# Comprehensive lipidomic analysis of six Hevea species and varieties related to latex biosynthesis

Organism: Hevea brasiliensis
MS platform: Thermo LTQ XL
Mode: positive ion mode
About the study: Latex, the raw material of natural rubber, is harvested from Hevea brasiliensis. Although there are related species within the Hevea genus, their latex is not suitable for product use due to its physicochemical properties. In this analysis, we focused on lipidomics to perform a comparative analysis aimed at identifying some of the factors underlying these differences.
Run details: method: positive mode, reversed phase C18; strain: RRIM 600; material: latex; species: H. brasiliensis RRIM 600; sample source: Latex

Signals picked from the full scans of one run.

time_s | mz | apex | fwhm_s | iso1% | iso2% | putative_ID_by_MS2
1609 | 1539.5 | 1.2e4 | 16 | 121 | - |
1609 | 794.7 | 7.6e3 | 32 | - | - |
1613 | 1424.4 | 9.1e4 | 16 | 141 | - |
1613 | 1415.4 | 2.4e4 | 12 | 101 | - |
1613 | 1414.4 | 1.4e4 | 20 | - | - |
1613 | 949.8 | 1.2e4 | 36 | - | - |
1613 | 820.7 | 1.0e4 | 16 | 70 | - |
1613 | 698.2 | 7.6e3 | 60 | - | - |
1617 | 939.8 | 3.7e4 | 16 | 55 | - |
1617 | 984.8 | 2.2e4 | 16 | - | - |
1617 | 1292.4 | 1.2e4 | 20 | - | - |
1617 | 782.7 | 1.1e4 | 32 | 57 | - |
1617 | 846.8 | 1.0e4 | 20 | - | - |
1617 | 1291.4 | 7.5e3 | 16 | - | - |
1621 | 722.6 | 3.6e5 | 20 | 50 | 14 | C48H84NO3+
1621 | 750.7 | 2.8e5 | 16 | 55 | 14 |
1621 | 898.8 | 2.6e5 | 20 | 60 | 27 | TG 54:5, C57H100O6 [M+NH4]+
1621 | 926.8 | 1.6e5 | 20 | 64 | - |
1621 | 705.6 | 1.1e5 | 16 | 52 | 12 |
1621 | 872.8 | 8.2e4 | 16 | 56 | - |
1621 | 903.7 | 3.1e4 | 16 | 55 | - |
1621 | 601.5 | 2.9e4 | 28 | - | - |
1621 | 727.6 | 2.8e4 | 16 | - | - |
1621 | 485.4 | 2.8e4 | 20 | - | - |
1621 | 513.4 | 2.4e4 | 16 | - | - |
1621 | 919.7 | 2.1e4 | 16 | 77 | - |
1621 | 599.5 | 2.0e4 | 16 | 37 | - |
1621 | 205.2 | 1.5e4 | 12 | - | - |
1625 | 445.4 | 5.1e4 | 28 | - | - |
1625 | 499.4 | 2.2e4 | 16 | - | - |
1625 | 743.6 | 2.0e4 | 24 | - | - |
1625 | 1022.9 | 1.9e4 | 16 | 88 | - |
1625 | 1068.9 | 1.2e4 | 20 | - | - |
1625 | 826.7 | 8.7e3 | 16 | - | - |
1629 | 1498.4 | 1.1e5 | 12 | 136 | - |
1629 | 885.8 | 2.9e4 | 12 | 63 | - |
1629 | 834.8 | 1.1e4 | 16 | - | - |
1629 | 808.7 | 9.6e3 | 16 | 62 | - |
1629 | 793.2 | 7.0e3 | 181 | - | - |
1633 | 911.8 | 8.3e4 | 16 | 63 | - |
1633 | 956.8 | 5.7e4 | 16 | 76 | 27 |
1633 | 866.7 | 3.6e4 | 16 | 58 | - |
1633 | 1489.5 | 2.7e4 | 16 | 98 | - |
1633 | 807.2 | 2.6e4 | 226 | - | - |
1633 | 894.8 | 2.2e4 | 16 | - | - |
1633 | 1364.4 | 1.4e4 | 12 | 91 | - |
1633 | 730.7 | 9.8e3 | 48 | - | - |
1633 | 933.7 | 8.3e3 | 32 | - | - |
1633 | 790.4 | 7.5e3 | 76 | - | - |
1637 | 796.7 | 3.0e4 | 24 | 54 | - |
1637 | 922.8 | 1.1e4 | 28 | - | - |
1641 | 1091.0 | 2.5e4 | 12 | 86 | - |
1641 | 822.8 | 2.0e4 | 24 | 60 | - |
1641 | 1487.1 | 1.4e4 | 28 | 110 | - |
1641 | 523.5 | 1.0e4 | 44 | - | - |
1641 | 979.9 | 8.9e3 | 32 | - | - |
1641 | 951.8 | 8.6e3 | 16 | - | - |
1645 | 874.8 | 1.3e5 | 24 | 52 | - |
1645 | 1572.4 | 8.0e4 | 12 | 142 | - |
1645 | 903.8 | 3.7e4 | 24 | - | - |
1645 | 848.8 | 3.1e4 | 20 | 55 | - |
1645 | 1566.5 | 2.1e4 | 12 | 59 | - |
1645 | 1562.5 | 1.9e4 | 16 | 138 | - |
1645 | 575.5 | 1.4e4 | 24 | - | - |
1645 | 811.8 | 7.7e3 | 36 | - | - |
1649 | 900.8 | 2.8e5 | 20 | 67 | - |
1649 | 928.8 | 1.7e5 | 16 | 61 | - |
1649 | 397.4 | 4.3e4 | 16 | 22 | - |
1649 | 601.5 | 3.1e4 | 16 | - | - |
1649 | 1440.4 | 1.8e4 | 16 | 109 | - |
1649 | 921.7 | 1.6e4 | 12 | - | - |
1649 | 906.8 | 1.5e4 | 16 | - | - |
1649 | 699.6 | 1.2e4 | 64 | - | - |
1649 | 926.8 | 7.9e3 | 16 | - | - |
1649 | 664.5 | 7.6e3 | 84 | - | - |
1653 | 810.8 | 3.2e4 | 24 | 47 | - |
1653 | 808.2 | 1.4e4 | 197 | - | - |
1653 | 1093.0 | 9.2e3 | 20 | - | - |
1653 | 445.1 | 8.0e3 | 230 | - | - |
1657 | 958.8 | 2.6e4 | 20 | 63 | - |
1657 | 778.7 | 1.7e4 | 16 | - | - |
1657 | 836.8 | 1.3e4 | 24 | 43 | - |
1657 | 862.8 | 1.0e4 | 44 | - | - |
1657 | 537.5 | 6.7e3 | 60 | - | - |
1661 | 913.8 | 3.6e4 | 16 | 83 | - |
1661 | 1489.1 | 3.0e4 | 20 | 92 | - |
1661 | 1513.5 | 2.0e4 | 20 | 125 | - |
1661 | 1464.1 | 1.1e4 | 20 | - | - |
1661 | 789.2 | 9.4e3 | 242 | - | - |
1661 | 503.1 | 7.6e3 | 105 | - | - |
1661 | 888.8 | 7.5e3 | 36 | - | - |
1665 | 894.8 | 7.6e4 | 16 | 74 | 21 |
1665 | 824.8 | 5.0e4 | 20 | 53 | - |
1665 | 922.8 | 4.0e4 | 16 | 61 | - |
1665 | 1003.3 | 2.6e4 | 137 | - | - |
1665 | 401.1 | 7.7e3 | 141 | - | - |
1669 | 876.8 | 9.2e4 | 20 | 59 | - | TG 52:2, C55H102O6 [M+NH4]+
1669 | 850.8 | 4.8e4 | 20 | 60 | - |
1669 | 577.5 | 2.0e4 | 16 | - | - |
1669 | 551.5 | 1.7e4 | 24 | 53 | - |
